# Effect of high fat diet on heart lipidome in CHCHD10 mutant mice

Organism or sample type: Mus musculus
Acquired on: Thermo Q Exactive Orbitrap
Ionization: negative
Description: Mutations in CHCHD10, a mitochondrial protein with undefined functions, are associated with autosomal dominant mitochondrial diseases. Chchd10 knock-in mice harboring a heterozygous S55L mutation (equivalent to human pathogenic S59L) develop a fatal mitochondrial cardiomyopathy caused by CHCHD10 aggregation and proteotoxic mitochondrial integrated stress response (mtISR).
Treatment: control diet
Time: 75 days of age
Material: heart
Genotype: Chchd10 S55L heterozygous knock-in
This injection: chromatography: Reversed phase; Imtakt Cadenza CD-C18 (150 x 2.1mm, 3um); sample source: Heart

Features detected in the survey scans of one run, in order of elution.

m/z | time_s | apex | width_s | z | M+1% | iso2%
807.4256 | 1306 | 4.9e4 | 6 | - | - | -
1019.6181 | 1306 | 4.8e4 | 14 | - | - | -
710.6322 | 1308 | 3.6e5 | 10 | 1 | 50 | 13
727.6221 | 1308 | 3.0e5 | 10 | 1 | 49 | 15
700.6025 | 1308 | 1.2e5 | 11 | - | - | -
1057.7497 | 1308 | 1.2e5 | 11 | 1 | 74 | -
872.6851 | 1308 | 6.0e4 | 7 | - | - | -
931.6795 | 1308 | 5.3e4 | 14 | 1 | 62 | -
826.6349 | 1310 | 2.6e5 | 10 | 1 | 50 | -
640.5900 | 1311 | 4.2e5 | 10 | 1 | 41 | 10
765.6261 | 1311 | 7.4e4 | 12 | 1 | 44 | -
657.5810 | 1312 | 3.4e5 | 8 | 1 | 41 | 10
701.6061 | 1312 | 2.7e5 | 13 | 1 | 43 | 12
774.6031 | 1312 | 1.7e5 | 8 | 1 | 57 | 14
800.6193 | 1313 | 6.2e5 | 10 | 1 | 48 | 13
850.6344 | 1313 | 4.5e5 | 8 | 1 | 56 | 16
771.6408 | 1313 | 1.1e5 | 11 | 1 | 44 | -
885.5971 | 1313 | 7.3e4 | 8 | 1 | 45 | -
868.6067 | 1313 | 7.2e4 | 10 | 1 | 60 | -
770.6081 | 1313 | 4.9e4 | 10 | 1 | 36 | -
684.6164 | 1314 | 2.6e5 | 13 | 1 | 46 | 13
704.6215 | 1314 | 1.9e5 | 10 | 1 | 54 | -
674.5869 | 1314 | 9.0e4 | 12 | 1 | 41 | 36
984.7416 | 1314 | 8.5e4 | 17 | 1 | 64 | 29
694.5924 | 1314 | 4.9e4 | 8 | - | - | -
731.4488 | 1314 | 4.6e4 | 7 | - | - | -
720.5769 | 1316 | 1.6e5 | 10 | 1 | 50 | -
721.6118 | 1316 | 1.5e5 | 8 | 1 | 53 | -
606.5823 | 1316 | 9.3e4 | 7 | 1 | 36 | -
902.6874 | 1317 | 1.1e5 | 10 | 1 | 49 | -
862.7104 | 1318 | 3.2e5 | 10 | 1 | 34 | -
792.5871 | 1318 | 7.3e4 | 10 | 1 | 79 | -
879.7005 | 1318 | 5.9e4 | 11 | - | - | -
810.6844 | 1318 | 5.2e4 | 8 | 1 | 45 | -
847.5837 | 1318 | 4.6e4 | 26 | - | - | -
793.4409 | 1318 | 4.6e4 | 10 | - | - | -
846.6587 | 1319 | 4.4e5 | 10 | 1 | 54 | 44
746.5933 | 1319 | 2.5e5 | 8 | 1 | 48 | 13
924.6771 | 1319 | 2.4e5 | 8 | 1 | 65 | 23
632.5970 | 1319 | 1.4e5 | 8 | 1 | 40 | -
